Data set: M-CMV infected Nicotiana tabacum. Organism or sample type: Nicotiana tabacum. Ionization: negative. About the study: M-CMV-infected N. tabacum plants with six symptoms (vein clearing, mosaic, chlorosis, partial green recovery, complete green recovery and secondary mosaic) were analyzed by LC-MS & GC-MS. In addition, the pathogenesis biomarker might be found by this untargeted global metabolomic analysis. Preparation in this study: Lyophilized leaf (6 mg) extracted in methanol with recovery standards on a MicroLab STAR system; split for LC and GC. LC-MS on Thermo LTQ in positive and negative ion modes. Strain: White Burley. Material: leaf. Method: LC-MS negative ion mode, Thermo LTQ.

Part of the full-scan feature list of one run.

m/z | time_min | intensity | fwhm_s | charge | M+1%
334.5 | 5.42 | 1.0e4 | 3 | - | -
335.3 | 5.42 | 6.0e3 | 2 | - | -
325.3 | 5.43 | 2.1e5 | 2 | 1 | 21
386.9 | 5.43 | 3.9e4 | 2 | 1 | 23
855.6 | 5.43 | 1.1e4 | 2 | - | -
286.4 | 5.43 | 1.0e4 | 2 | - | -
293.2 | 5.44 | 5.2e4 | 2 | 1 | 20
433.4 | 5.44 | 4.2e4 | 3 | 1 | 29
476.5 | 5.44 | 9.0e3 | 2 | - | -
663.0 | 5.44 | 8.7e3 | 2 | - | -
379.4 | 5.44 | 6.1e3 | 2 | - | -
354.7 | 5.44 | 5.6e3 | 3 | - | -
681.5 | 5.44 | 1.2e4 | 3 | - | -
682.7 | 5.44 | 8.3e3 | 2 | - | -
171.2 | 5.44 | 5.8e3 | 3 | - | -
301.3 | 5.45 | 1.7e5 | 2 | 1 | 20
683.7 | 5.45 | 1.2e4 | 3 | 1 | 58
244.3 | 5.45 | 7.6e3 | 2 | 1 | 26
459.4 | 5.46 | 2.1e4 | 3 | - | -
485.3 | 5.46 | 1.7e4 | 2 | 1 | 36
271.4 | 5.46 | 8.2e4 | 2 | 1 | 15
270.6 | 5.46 | 2.9e4 | 2 | - | -
653.4 | 5.46 | 1.6e4 | 2 | 1 | 36
695.6 | 5.46 | 1.6e4 | 2 | 1 | 48
269.4 | 5.46 | 1.2e4 | 5 | - | -
262.3 | 5.46 | 5.8e3 | 3 | 1 | 27
507.5 | 5.47 | 3.8e4 | 2 | 1 | 26
297.4 | 5.47 | 1.4e4 | 5 | - | -
697.6 | 5.47 | 1.1e4 | 2 | 1 | 50
157.1 | 5.47 | 9.7e3 | 4 | - | -
481.4 | 5.48 | 1.1e5 | 2 | - | -
241.3 | 5.48 | 4.0e4 | 2 | - | -
242.3 | 5.48 | 1.3e4 | 3 | - | -
766.6 | 5.48 | 6.5e3 | 17 | - | -
802.4 | 5.48 | 6.4e3 | 10 | - | -
867.5 | 5.48 | 6.2e3 | 3 | - | -
869.4 | 5.49 | 1.1e4 | 18 | - | -
279.4 | 5.49 | 1.8e5 | 2 | 1 | 18
339.3 | 5.49 | 1.0e5 | 2 | 1 | 22
400.8 | 5.49 | 2.1e4 | 2 | - | -
186.1 | 5.49 | 1.5e4 | 118 | - | -
394.5 | 5.49 | 8.8e3 | 2 | - | -
396.5 | 5.49 | 6.4e3 | 2 | - | -
474.5 | 5.49 | 5.8e3 | 1 | - | -
483.4 | 5.50 | 1.9e5 | 2 | 1 | 24
855.6 | 5.50 | 1.6e4 | 2 | - | -
555.4 | 5.50 | 9.2e3 | 3 | - | -
401.2 | 5.50 | 7.6e3 | 4 | - | -
291.4 | 5.50 | 7.0e3 | 3 | - | -
106.9 | 5.50 | 5.4e3 | 25 | - | -
833.0 | 5.51 | 2.9e4 | 4 | - | -
337.4 | 5.51 | 1.3e4 | 2 | - | -
675.4 | 5.51 | 7.3e4 | 2 | 1 | 38
447.6 | 5.51 | 1.4e4 | 47 | - | -
471.5 | 5.51 | 6.9e3 | 2 | 1 | 29
674.8 | 5.51 | 6.7e3 | 4 | - | -
205.3 | 5.52 | 3.3e4 | 2 | 1 | 15
571.4 | 5.52 | 1.7e4 | 2 | 1 | 21
669.7 | 5.52 | 6.2e3 | 2 | - | -
646.8 | 5.52 | 6.1e3 | 22 | - | -
267.4 | 5.53 | 8.3e3 | 3 | 1 | 25
305.3 | 5.54 | 2.0e5 | 2 | 1 | 19
331.4 | 5.54 | 1.9e5 | 25 | 1 | 28
483.4 | 5.54 | 1.2e5 | 2 | 1 | 23
461.3 | 5.54 | 7.3e4 | 3 | 1 | 27
285.5 | 5.54 | 5.0e4 | 2 | - | -
489.3 | 5.54 | 3.3e4 | 2 | 1 | 28
882.2 | 5.54 | 1.7e4 | 17 | 1 | 62
409.4 | 5.54 | 1.4e4 | 2 | 1 | 24
683.6 | 5.54 | 1.0e4 | 2 | 1 | 54
830.6 | 5.54 | 8.5e3 | 2 | - | -
373.4 | 5.54 | 8.2e3 | 19 | - | -
286.6 | 5.54 | 3.9e5 | 2 | 1 | 15
381.4 | 5.54 | 1.5e4 | 2 | 1 | 26
284.5 | 5.54 | 1.4e4 | 2 | - | -
185.1 | 5.54 | 1.3e4 | 101 | - | -
675.3 | 5.55 | 5.5e4 | 2 | - | -
831.7 | 5.56 | 7.3e4 | 9 | - | -
534.5 | 5.56 | 2.0e4 | 3 | - | -
396.5 | 5.56 | 1.5e4 | 2 | - | -
738.6 | 5.56 | 8.1e3 | 4 | 1 | 53
592.1 | 5.56 | 6.9e3 | 1 | - | -
658.6 | 5.56 | 5.8e3 | 3 | - | -
803.9 | 5.56 | 5.6e3 | 4 | - | -
255.3 | 5.56 | 1.3e6 | 2 | 1 | 17
473.5 | 5.56 | 4.8e5 | 2 | 1 | 25
301.3 | 5.56 | 2.1e4 | 2 | 1 | 28
697.5 | 5.56 | 1.6e4 | 2 | 1 | 35
535.8 | 5.56 | 1.3e4 | 1 | 1 | 32
509.4 | 5.57 | 1.6e4 | 2 | 1 | 20
870.2 | 5.57 | 9.3e3 | 6 | 1 | 53
831.1 | 5.58 | 1.9e4 | 3 | - | -
535.1 | 5.58 | 9.4e3 | 3 | - | -
841.5 | 5.58 | 8.5e3 | 6 | - | -
254.6 | 5.59 | 2.3e4 | 7 | - | -
495.5 | 5.59 | 7.5e3 | 3 | 1 | 45
513.4 | 5.59 | 2.7e4 | 2 | 1 | 22
476.4 | 5.59 | 1.8e4 | 2 | 1 | 37
423.4 | 5.59 | 8.4e3 | 2 | 1 | 33
352.8 | 5.59 | 6.6e3 | 5 | - | -
